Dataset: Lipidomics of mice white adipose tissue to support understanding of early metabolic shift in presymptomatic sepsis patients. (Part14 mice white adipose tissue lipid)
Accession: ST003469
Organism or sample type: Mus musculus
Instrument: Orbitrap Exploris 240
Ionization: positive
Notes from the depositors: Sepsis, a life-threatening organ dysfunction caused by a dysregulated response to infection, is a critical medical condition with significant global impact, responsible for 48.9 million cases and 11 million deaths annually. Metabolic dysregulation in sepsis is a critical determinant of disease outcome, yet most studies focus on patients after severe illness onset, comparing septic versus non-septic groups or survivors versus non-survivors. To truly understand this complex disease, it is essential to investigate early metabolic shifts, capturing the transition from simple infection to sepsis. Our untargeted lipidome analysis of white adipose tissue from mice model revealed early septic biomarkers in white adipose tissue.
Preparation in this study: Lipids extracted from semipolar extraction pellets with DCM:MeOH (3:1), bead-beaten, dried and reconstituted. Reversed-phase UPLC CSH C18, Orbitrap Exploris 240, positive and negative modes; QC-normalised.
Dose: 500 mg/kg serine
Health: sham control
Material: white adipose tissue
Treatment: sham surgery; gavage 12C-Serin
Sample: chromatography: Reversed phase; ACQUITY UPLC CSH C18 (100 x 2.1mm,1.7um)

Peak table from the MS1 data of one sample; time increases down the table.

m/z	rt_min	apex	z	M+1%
798.264	16.73	1.9e5	-	-
278.893	16.73	1.8e5	-	-
965.724	16.73	1.8e5	-	-
558.422	16.73	1.5e5	-	-
299.062	16.73	1.3e5	-	-
949.759	16.75	8.5e5	-	-
1085.326	16.75	4.2e5	2	104
438.379	16.75	3.1e5	-	-
951.764	16.75	2.4e5	-	-
554.176	16.75	2.3e5	-	-
801.586	16.75	1.6e5	-	-
570.458	16.76	3.3e5	-	-
954.847	16.76	3.1e5	1	76
723.535	16.76	2.4e5	-	-
1285.859	16.78	5.4e5	2	161
1285.359	16.78	2.1e5	-	-
843.742	16.83	2.3e5	1	55
1121.836	16.83	1.7e5	2	141
911.747	16.83	1.7e5	1	69
895.773	16.85	3.3e5	1	70
869.757	16.85	2.5e5	1	64
890.817	16.86	8.2e5	1	60
946.881	16.86	6.4e5	1	69
864.801	16.86	5.3e5	1	56
1322.869	16.86	4.5e5	2	183
921.867	16.86	3.0e5	1	37
921.789	16.86	1.8e5	1	63
1322.368	16.86	1.5e5	-	-
838.786	16.87	5.2e5	1	63
972.897	16.87	3.7e5	1	58
895.853	16.87	3.0e5	1	36
916.832	16.88	5.7e5	1	53
680.634	16.89	8.7e5	1	40
1354.251	16.89	7.2e5	1	92
1026.995	16.89	5.7e5	1	80
756.690	16.89	5.0e5	-	-
1316.295	16.89	5.0e5	1	92
696.608	16.89	3.3e5	1	50
674.673	16.89	1.6e5	-	-
717.725	16.89	1.5e5	1	54
1332.316	16.90	1.1e6	-	-
1337.260	16.90	4.5e5	-	-
774.691	16.91	2.5e5	-	-
1359.878	16.94	3.1e5	2	187
1158.846	16.94	1.3e5	2	158
930.849	16.97	9.7e5	1	66
986.911	16.97	5.6e5	1	69
935.804	16.97	4.7e5	1	64
951.777	16.97	2.6e5	1	62
960.895	16.98	1.5e6	1	66
934.879	16.98	1.2e6	1	61
909.789	16.98	1.2e6	1	74
883.773	16.98	9.4e5	1	63
925.762	16.98	6.3e5	1	63
946.881	16.98	5.1e5	1	75
920.865	16.98	4.5e5	1	60
899.745	16.98	4.3e5	1	64
933.866	16.98	3.0e5	-	-
956.863	16.98	1.8e5	1	67
852.802	16.99	9.0e5	1	65
908.864	16.99	6.9e5	1	57
857.757	16.99	4.8e5	1	61
873.730	16.99	2.0e5	1	66
1396.887	17.01	2.3e5	2	178
866.817	17.11	1.7e5	1	62
1271.372	17.18	1.4e5	1	54
906.848	17.24	2.0e5	1	60
880.832	17.25	6.2e5	1	64
936.895	17.25	4.3e5	1	60
885.788	17.25	3.3e5	1	63
922.881	17.25	1.6e5	1	54
908.863	17.48	4.1e5	1	63
913.820	17.48	1.8e5	1	76
964.926	17.49	3.0e5	1	64
922.880	17.56	1.7e5	1	60
936.895	17.69	1.8e5	1	68
992.958	17.70	1.5e5	1	72
900.801	17.78	1.5e6	-	-
874.785	17.78	1.4e6	1	54
898.785	17.78	1.2e6	-	-
872.770	17.78	1.2e6	-	-
902.815	17.78	8.9e5	1	51
876.799	17.78	7.3e5	1	56
930.847	17.78	5.6e5	1	65
954.847	17.78	4.6e5	1	64
956.864	17.78	4.5e5	-	-
488.301	17.78	3.7e5	-	-
636.556	17.78	2.3e5	-	-
942.849	17.78	2.1e5	-	-
850.782	17.78	1.9e5	-	-
950.911	17.78	1.6e5	1	49
900.802	18.18	1.6e5	-	-
872.770	18.18	1.4e5	-	-
487.393	18.31	1.6e5	-	-
459.362	18.69	1.8e5	1	37
488.301	19.01	1.5e6	-	-
874.785	19.01	1.1e6	1	50
900.800	19.01	9.9e5	-	-
902.814	19.01	6.6e5	-	-
930.847	19.01	4.4e5	-	-
954.846	19.01	2.9e5	-	-
636.555	19.01	2.7e5	-	-
338.342	19.01	2.4e5	-	-
473.377	19.01	2.3e5	-	-
932.863	19.01	1.8e5	-	-
750.557	19.01	1.5e5	-	-
897.666	19.17	1.5e5	-	-
371.240	19.20	3.9e5	-	-
228.105	19.37	8.1e5	-	-
753.063	19.48	1.3e5	-	-
817.609	19.56	1.4e5	-	-
720.539	19.80	1.4e5	-	-
839.625	19.82	1.4e5	-	-
243.942	19.91	2.1e5	-	-
216.923	20.20	3.0e5	-	-
245.100	20.29	1.4e5	-	-
294.939	20.45	1.5e5	-	-
685.436	20.49	2.0e5	-	-
801.587	20.50	1.4e5	-	-
790.587	20.59	1.5e5	-	-
722.582	20.68	1.9e5	-	-
721.579	20.84	4.0e5	-	-
332.331	20.99	1.7e5	-	-
360.363	21.01	1.5e6	1	29
295.957	21.01	6.9e5	1	8
304.300	21.01	3.8e5	1	25
368.425	21.01	3.3e5	1	29
310.009	21.01	2.6e5	-	-
898.787	21.01	2.4e5	-	-
284.331	21.01	1.7e5	-	-
346.009	21.01	1.7e5	-	-
636.556	21.01	1.6e5	-	-
261.131	21.01	1.5e5	-	-
420.885	21.01	1.3e5	-	-
488.301	21.02	1.8e6	-	-
415.212	21.02	6.8e5	-	-
272.944	21.02	5.1e5	1	15
872.770	21.02	2.9e5	-	-
408.919	21.02	2.8e5	1	23
900.803	21.02	2.4e5	1	60
257.197	21.02	1.7e5	-	-
281.905	21.02	1.6e5	-	-
895.712	21.02	1.5e5	1	61
921.728	21.02	1.3e5	-	-
226.951	21.03	1.4e6	1	4
497.480	21.03	8.1e5	2	74
430.914	21.03	6.3e5	-	-
331.989	21.03	6.1e5	3	57
362.926	21.03	4.4e5	-	-
395.411	21.03	4.1e5	1	24
566.889	21.03	3.7e5	-	-
993.952	21.03	2.9e5	1	63
634.876	21.03	2.4e5	-	-
242.925	21.03	2.3e5	-	-
279.179	21.03	2.0e5	-	-
476.907	21.03	1.8e5	1	20
446.888	21.03	1.6e5	-	-
340.932	21.03	1.5e5	-	-
544.894	21.03	1.5e5	-	-
770.851	21.03	1.4e5	-	-
498.901	21.04	3.3e5	-	-
424.897	21.04	3.1e5	-	-
217.105	21.04	3.1e5	1	8
492.884	21.04	2.3e5	-	-
304.895	21.04	1.9e5	-	-
560.871	21.04	1.9e5	-	-
702.864	21.04	1.7e5	-	-
612.882	21.04	1.7e5	-	-
628.859	21.04	1.6e5	-	-
696.846	21.04	1.4e5	-	-
288.922	21.05	8.1e5	-	-
220.935	21.05	1.9e5	-	-
356.909	21.06	1.3e5	-	-
513.843	21.15	3.2e5	-	-
379.014	21.15	1.4e5	-	-
418.880	21.24	1.5e5	-	-
513.843	21.43	2.9e5	-	-
379.014	21.43	2.3e5	-	-
